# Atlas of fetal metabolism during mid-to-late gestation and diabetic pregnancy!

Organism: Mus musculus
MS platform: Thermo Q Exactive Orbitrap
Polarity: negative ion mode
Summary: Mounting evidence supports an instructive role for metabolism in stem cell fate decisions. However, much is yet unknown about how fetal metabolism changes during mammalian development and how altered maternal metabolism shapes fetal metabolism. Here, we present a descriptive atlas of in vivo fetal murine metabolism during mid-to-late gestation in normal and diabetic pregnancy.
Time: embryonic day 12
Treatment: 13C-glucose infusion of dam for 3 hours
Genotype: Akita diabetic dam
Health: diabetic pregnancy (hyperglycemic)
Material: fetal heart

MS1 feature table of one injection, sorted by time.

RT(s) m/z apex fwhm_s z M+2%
1140 100.963 4.5e4 35 - -
1140 460.753 4.2e4 55 - -
1140 138.923 4.1e4 17 - -
1140 240.856 4.0e4 24 - -
1140 360.835 3.9e4 24 - -
1140 174.923 3.5e4 24 - -
1140 522.752 3.1e4 58 - -
1140 97.963 3.1e4 35 - -
1140 376.809 3.1e4 41 - -
1140 196.925 2.9e4 27 - -
1140 301.827 2.9e4 51 - -
1140 500.745 2.8e4 27 - -
1140 179.909 2.5e4 24 - -
1140 220.852 2.5e4 17 - -
1140 182.905 2.4e4 17 - -
1140 202.900 2.3e4 24 - -
1140 184.951 2.1e4 69 - -
1140 106.992 2.1e4 24 - -
1140 138.990 1.8e4 24 - -
1144 116.972 1.9e5 24 - -
1144 458.755 1.3e5 55 - -
1144 116.962 8.2e4 38 - -
1144 580.692 7.1e4 55 - -
1144 498.708 4.9e4 58 - -
1144 160.955 4.8e4 27 - -
1144 160.941 4.7e4 31 - -
1144 194.948 4.3e4 75 - -
1144 160.954 4.0e4 24 - -
1144 680.648 3.7e4 51 - -
1144 360.861 3.4e4 28 - -
1144 150.958 3.3e4 83 - -
1144 598.664 3.3e4 51 - -
1144 582.691 3.3e4 45 - -
1144 202.917 3.1e4 82 - -
1144 116.965 2.8e4 31 - -
1144 740.585 2.5e4 31 - -
1144 114.979 2.4e4 31 - -
1144 620.646 2.4e4 48 - -
1144 115.015 2.3e4 45 - -
1144 236.900 2.2e4 20 - -
1144 182.909 2.2e4 21 - -
1144 720.601 1.9e4 41 - -
1144 802.584 1.9e4 48 - -
1144 840.540 1.8e4 55 - -
1144 95.995 1.8e4 24 - -
1144 139.992 1.7e4 21 - -
1144 842.538 1.5e4 31 - -
1144 764.629 1.5e4 31 - -
1147 596.666 5.8e4 51 - -
1147 558.710 5.4e4 58 - -
1147 618.648 4.4e4 51 - -
1147 116.964 3.9e4 51 - -
1147 400.814 3.2e4 48 - -
1147 682.646 2.8e4 41 - -
1147 718.604 2.7e4 51 - -
1147 611.692 2.7e4 34 - -
1147 141.953 2.6e4 31 - -
1147 536.702 2.5e4 55 - -
1147 818.559 2.3e4 44 - -
1147 660.664 2.3e4 51 - -
1147 620.676 2.3e4 24 - -
1147 864.520 1.8e4 27 - -
1147 644.690 1.7e4 48 - -
1147 628.664 1.7e4 34 - -
1147 672.659 1.6e4 17 - -
1147 198.871 1.6e4 27 - -
1147 154.892 1.5e4 20 - -
1147 658.639 1.4e4 24 - -
1150 414.765 1.2e5 58 - -
1150 496.710 1.2e5 58 - -
1150 72.962 4.9e4 21 - -
1150 160.925 4.7e4 45 - -
1150 416.763 4.1e4 58 - -
1150 116.975 4.0e4 21 - -
1150 516.718 1.9e4 21 - -
1150 820.557 1.8e4 35 - -
1150 670.654 1.3e4 14 - -
1154 658.666 4.2e4 51 - -
1154 620.710 3.4e4 58 - -
1154 182.996 2.6e4 55 - -
1154 569.700 2.2e4 31 - -
1154 604.672 2.1e4 34 - -
1154 508.732 2.1e4 38 - -
1154 509.731 1.9e4 41 - -
1154 856.514 1.8e4 45 - -
1154 780.604 1.8e4 41 - -
1154 578.686 1.7e4 34 - -
1154 636.619 1.7e4 38 - -
1154 160.976 1.5e4 14 - -
1154 681.646 1.1e4 21 - -
1158 559.709 1.9e4 28 - -
1158 550.723 1.5e4 41 - -
1158 630.669 1.3e4 24 - -
1161 183.028 4.3e4 66 - -
1161 634.621 2.8e4 48 - -
1161 116.976 2.5e4 41 - -
1161 796.579 1.8e4 34 - -
1161 720.666 1.5e4 45 - -
1161 874.486 9.0e3 17 - -
1164 103.997 1.2e4 210 - -
1164 517.717 1.1e4 17 - -
1164 489.754 1.0e4 14 - -
1168 182.955 6.2e4 142 - -
1168 636.684 3.6e4 48 - -
1168 476.726 3.3e4 45 - -
1168 432.736 1.9e4 41 - -
1168 676.638 1.8e4 41 - -
1168 552.675 1.6e4 38 - -
1168 758.621 1.5e4 38 - -
1168 638.682 1.4e4 45 - -
1168 126.055 1.0e4 210 - -
1168 357.793 8.1e3 17 - -
1171 436.772 1.7e5 55 1 37
1171 374.772 1.4e5 55 - -
1171 536.728 6.0e4 52 - -
1171 430.738 5.2e4 48 - -
1171 376.770 5.2e4 55 - -
1171 512.684 4.7e4 48 - -
1171 574.683 3.6e4 45 - -
1171 696.621 3.2e4 45 - -
1171 538.726 3.0e4 52 - -
1171 514.682 2.7e4 41 - -
1171 612.639 2.2e4 45 - -
1171 498.772 1.8e4 48 - -
1171 576.681 1.4e4 34 - -
1171 518.733 1.3e4 27 - -
1171 872.487 1.2e4 17 - -
1171 538.699 1.2e4 45 - -
1171 401.783 1.1e4 24 - -
1175 474.729 7.1e4 51 - -
1175 674.639 2.6e4 45 - -
1175 712.595 1.5e4 28 - -
1175 598.728 1.2e4 24 - -
1178 183.027 2.5e4 24 - -
1178 396.795 1.9e4 31 - -
1178 392.773 1.6e4 31 - -
1178 354.818 1.2e4 21 - -
1178 358.837 9.6e3 180 - -
1181 314.850 3.9e4 34 - -
1181 340.829 2.3e4 31 - -
1181 336.808 2.0e4 41 - -
1181 498.736 1.8e4 48 - -
1181 514.709 1.8e4 31 - -
1181 238.884 1.7e4 27 - -
1181 276.895 1.4e4 51 - -
1181 496.752 1.1e4 31 - -
1181 248.079 9.2e3 28 - -
1185 380.821 2.8e4 38 - -
1185 294.851 1.8e4 45 - -
1185 272.837 1.8e4 34 - -
1185 403.921 1.6e4 38 - -
1185 436.787 1.3e4 31 - -
1185 117.953 1.2e4 38 - -
1185 161.943 1.2e4 38 - -
1185 182.941 1.1e4 35 - -
1185 166.060 1.1e4 83 - -
1185 196.925 1.0e4 27 - -
1188 266.010 5.0e4 90 - -
1188 232.904 4.6e4 72 - -
1188 182.897 4.3e4 38 - -
1188 482.761 1.7e4 41 - -
1188 502.759 1.4e4 31 - -
1188 256.895 1.1e4 24 - -
1188 269.879 9.2e3 28 - -
1192 254.862 5.1e4 44 - -
1192 298.876 4.5e4 34 - -
1192 376.799 3.1e4 34 - -
1192 365.966 2.0e4 41 - -
1192 256.863 1.8e4 28 - -
1192 303.965 1.7e4 38 - -
1192 324.855 1.6e4 34 - -
1192 190.891 1.6e4 38 - -
1192 420.813 1.4e4 27 - -
1192 266.892 1.1e4 24 - -
1192 312.829 1.1e4 17 - -
1192 458.742 1.1e4 17 - -
1192 548.743 1.1e4 14 - -
1192 480.779 9.8e3 24 - -
1192 158.936 9.2e3 34 - -
1192 202.939 8.7e3 24 - -
1195 172.916 8.6e4 93 - -
1195 156.938 4.2e4 90 - -
1195 360.824 3.0e4 34 - -
1195 278.877 2.9e4 31 - -
1195 222.020 2.8e4 83 - -
1195 320.833 2.5e4 28 - -
1195 426.795 2.4e4 28 - -
1195 442.768 1.8e4 28 - -
1195 343.958 1.8e4 28 - -
1195 409.930 1.8e4 24 - -
1195 178.902 1.6e4 159 - -
1195 338.844 1.6e4 28 - -
1195 328.848 1.3e4 28 - -
1195 486.785 1.1e4 14 - -
1195 332.864 9.2e3 17 - -
1195 306.867 8.8e3 17 - -
1195 488.807 8.7e3 17 - -
1195 226.107 7.1e3 14 - -
1199 216.930 6.9e4 34 - -
1199 182.938 5.4e4 28 - -
1199 282.902 4.7e4 38 - -
1199 366.843 3.7e4 31 - -
1199 210.925 3.4e4 38 - -
1199 364.848 2.6e4 24 - -
1199 222.910 1.9e4 24 - -
1199 387.948 1.4e4 31 - -
1199 466.787 1.2e4 24 - -
1199 196.931 1.1e4 31 - -
1199 280.874 1.1e4 28 - -
1199 404.840 1.1e4 21 - -
1199 296.855 1.0e4 17 - -
1199 388.851 9.9e3 17 - -
1202 238.888 7.0e4 38 - -
1202 344.851 3.2e4 45 - -
1202 432.814 2.4e4 21 - -
1202 304.860 2.3e4 31 - -
1202 287.992 2.2e4 38 - -
1202 306.002 1.9e4 34 - -
1202 270.892 1.8e4 52 - -
1202 349.992 1.5e4 35 - -
1202 187.933 1.3e4 45 - -
1202 316.891 1.3e4 186 - -
1202 246.903 1.2e4 41 - -
1202 316.878 1.2e4 38 - -
1202 192.915 9.9e3 24 - -
1202 264.901 9.2e3 21 - -
1202 450.786 8.8e3 21 - -
1202 192.102 7.2e3 52 - -
1202 105.018 7.2e3 31 - -
1202 235.181 6.9e3 42 - -
1205 244.905 1.4e5 41 - -
1205 288.895 2.7e4 42 - -
1205 327.984 2.7e4 45 - -
1205 174.917 2.0e4 38 - -
1205 250.918 1.9e4 66 - -
1205 240.889 1.7e4 38 - -
1205 348.874 1.5e4 52 - -
1205 322.870 1.4e4 42 - -
1205 240.921 1.1e4 49 - -
1209 310.877 6.5e4 45 - -
1209 416.840 1.5e4 45 - -
1209 280.881 1.1e4 31 - -
1209 450.815 8.9e3 38 - -
1209 382.862 8.4e3 45 - -
1209 145.086 7.7e3 56 - -
1212 350.869 2.6e4 52 - -
1212 393.956 1.9e4 42 - -
1212 410.822 1.8e4 35 - -
1212 308.881 1.5e4 45 - -
1212 388.866 1.0e4 35 - -
1212 322.895 8.7e3 38 - -
1212 111.044 7.0e3 49 - -
1216 120.995 9.4e3 173 - -
1216 318.856 9.0e3 108 - -
1219 434.840 8.7e3 56 - -
1223 372.892 8.8e3 69 - -
1227 306.921 1.3e4 149 - -
1227 264.907 1.1e4 172 - -
1227 184.936 1.1e4 32 - -
1227 278.880 1.0e4 35 - -
1227 146.044 8.2e3 69 - -
1227 132.966 7.4e3 114 - -
1230 120.971 1.5e5 476 - -
1230 140.977 1.0e5 192 - -
1230 400.865 1.3e4 125 - -
1230 168.057 8.7e3 42 - -
1230 307.994 8.0e3 53 - -
1230 256.915 7.3e3 28 - -
1230 256.901 7.2e3 42 - -
1230 417.974 7.0e3 76 - -
1233 184.966 1.2e5 224 - -
1233 162.959 6.5e4 179 - -
1233 206.936 1.1e4 156 - -
1233 352.893 1.0e4 152 - -
1233 366.887 7.6e3 111 - -
1237 206.949 7.5e4 196 - -
1237 294.911 2.7e4 172 - -
1237 272.921 1.6e4 108 - -
1237 185.027 1.4e4 115 - -
1237 332.899 1.3e4 115 - -
1237 96.987 8.0e3 101 - -
1237 292.907 7.6e3 114 - -
1240 182.935 7.0e4 66 - -
1240 334.895 2.3e4 125 - -
1240 184.952 1.8e4 56 - -
1240 394.848 1.6e4 163 - -
1240 312.914 1.5e4 76 - -
1240 169.122 7.2e3 31 - -
1244 200.956 1.1e5 169 - -
1244 182.955 6.0e4 117 - -
1244 266.928 5.6e4 159 - -
1244 227.915 9.9e3 145 - -
1244 166.047 8.5e3 59 - -
1244 190.942 8.0e3 142 - -
1247 234.944 4.4e4 169 - -
1247 231.914 9.5e3 152 - -
1251 188.938 1.8e5 196 - -
1251 134.984 9.3e4 166 - -
1251 328.878 3.6e4 169 - -
1251 138.981 1.1e4 176 - -
1251 255.918 1.1e4 182 - -
1251 298.940 1.1e4 152 - -
1254 158.943 2.9e4 176 - -
1258 123.945 1.9e4 21 - -
1258 78.958 1.8e4 217 - -
1258 99.970 7.2e3 31 - -
1261 226.107 8.4e3 97 - -
1261 195.951 7.2e3 125 - -
1261 244.946 7.1e3 84 - -
1265 118.950 2.1e4 182 - -
1265 300.916 2.1e4 169 - -
1265 118.008 1.3e4 269 - -
1265 294.923 1.0e4 142 - -
1265 366.875 9.5e3 142 - -
1268 184.951 1.8e4 66 - -
1268 182.998 1.6e4 69 - -
1268 260.923 1.5e4 172 - -
1268 276.900 1.2e4 171 - -
1268 181.957 1.1e4 163 - -
1268 196.940 1.0e4 149 - -
1268 218.897 8.2e3 31 - -
1268 274.918 7.5e3 121 - -
1272 194.963 2.4e4 155 - -
1272 184.988 2.2e4 42 - -
1272 224.914 2.1e4 182 - -
1272 165.942 1.6e4 165 - -
1272 234.956 1.5e4 149 - -
1272 136.961 1.3e4 172 - -
1272 189.957 1.1e4 155 - -
1272 75.993 8.5e3 159 - -
1272 118.941 8.0e3 152 - -
1272 247.930 7.5e3 141 - -
1275 152.926 1.2e4 159 - -
1275 95.002 7.4e3 138 - -
1279 183.029 3.8e4 35 - -
1282 276.926 7.7e3 138 - -
1282 254.069 7.6e3 59 - -
1285 182.895 1.2e4 21 - -
1285 198.948 1.2e4 176 - -
1285 274.925 9.9e3 142 - -
1285 260.936 9.2e3 135 - -
1285 342.871 7.6e3 149 - -
1289 160.963 3.0e4 166 - -
1292 158.975 2.0e4 162 - -
1292 254.931 1.9e4 149 - -
1292 166.060 1.6e4 121 - -
1296 192.975 2.6e4 152 - -
1296 176.941 2.3e4 169 - -
1296 212.974 9.5e3 138 - -
1296 348.874 7.2e3 35 - -
1299 182.981 2.1e4 31 - -
1299 354.041 2.0e4 162 - -
1299 232.949 1.6e4 142 - -
1303 172.969 1.6e5 182 - -
1303 194.951 1.1e5 172 - -
1303 182.938 5.3e4 28 - -
1303 184.951 1.9e4 110 - -
1303 182.946 1.8e4 59 - -
1303 156.947 1.3e4 149 - -
1303 251.946 1.1e4 193 - -
1303 388.028 1.1e4 168 - -
1303 268.932 7.9e3 131 - -
1303 340.895 7.9e3 138 - -
1303 212.962 7.5e3 121 - -
1303 438.023 7.3e3 121 - -
1303 208.041 6.9e3 62 - -
1306 174.965 7.5e3 55 - -
1310 296.881 2.2e4 173 - -
1310 320.890 7.3e3 83 - -
1313 192.918 1.6e4 156 - -
1313 328.887 9.0e3 131 - -
1313 173.117 8.0e3 186 - -
1313 234.157 7.0e3 83 - -
1317 243.980 3.4e4 370 - -
1320 172.975 1.0e4 148 - -
1320 162.066 8.1e3 21 - -
1323 252.943 1.5e4 162 - -
1323 174.973 6.9e3 45 - -
1327 74.992 5.2e4 186 - -
1327 178.974 3.8e4 169 - -
1327 306.080 1.0e4 155 - -
1327 214.070 6.9e3 17 - -
1330 208.952 1.9e4 138 - -
1330 212.949 1.4e4 152 - -
1330 167.052 1.1e4 169 - -
1330 292.916 9.0e3 128 - -
1334 154.958 3.8e4 179 - -
1334 300.904 2.5e4 159 - -
1334 245.977 1.1e4 220 - -
1334 145.086 6.9e3 100 - -
1337 154.971 4.0e4 152 - -
1337 288.070 3.3e4 179 - -
1337 152.982 3.0e4 152 - -
1337 268.919 1.4e4 145 - -
1337 112.934 9.6e3 166 - -
1337 278.922 7.7e3 89 - -
1341 168.960 6.2e4 156 - -
1341 234.932 2.2e4 159 - -
1341 258.947 2.0e4 159 - -
1341 258.891 1.1e4 148 - -
